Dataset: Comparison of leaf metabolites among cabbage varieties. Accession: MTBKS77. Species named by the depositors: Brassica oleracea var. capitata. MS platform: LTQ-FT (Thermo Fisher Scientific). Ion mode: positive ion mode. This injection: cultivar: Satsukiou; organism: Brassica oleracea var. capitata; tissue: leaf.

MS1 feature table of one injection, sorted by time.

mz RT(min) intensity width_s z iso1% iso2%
327.271 45.60 2.4e4 37 - - -
117.590 45.60 1.3e4 64 - - -
695.465 45.64 3.2e4 405 - - -
309.997 45.64 2.8e4 12 - - -
1294.761 45.64 1.2e4 20 - - -
609.238 45.64 1.1e4 67 - - -
1142.660 45.64 1.0e4 14 - - -
1140.578 45.64 9.8e3 12 - - -
381.035 45.67 4.8e4 67 - - -
736.492 45.67 9.3e3 16 - - -
811.905 45.67 8.9e3 16 - - -
709.510 45.67 8.5e3 69 - - -
189.018 45.70 1.5e4 29 - - -
851.548 45.73 1.9e4 12 - - -
726.442 45.73 1.5e4 18 - - -
540.927 45.73 1.0e4 6 - - -
253.086 45.73 9.2e3 12 - - -
598.490 45.77 9.7e3 55 - - -
1118.793 45.77 8.6e3 28 1 83 -
188.019 45.80 2.4e4 26 - - -
833.500 45.80 1.3e4 32 - - -
309.997 45.83 1.8e4 8 - - -
802.560 45.83 1.5e4 71 - - -
697.479 45.83 1.2e4 12 - - -
308.000 45.87 2.9e4 12 - - -
1124.722 45.87 2.1e4 8 - - -
376.021 45.87 1.6e4 30 - - -
189.018 45.87 1.6e4 69 - - -
559.364 45.87 9.9e3 24 - - -
561.826 45.87 9.0e3 30 - - -
345.282 45.90 1.7e4 51 - - -
1293.759 45.90 1.5e4 18 - - -
1101.770 45.90 1.1e4 81 - - -
712.466 45.90 1.1e4 55 - - -
727.492 45.90 9.9e3 16 - - -
382.038 45.90 8.7e3 45 - - -
266.232 45.93 2.3e4 8 - - -
640.286 45.93 1.1e4 26 - - -
741.526 45.97 1.5e4 61 - - -
378.018 45.97 1.4e4 32 - - -
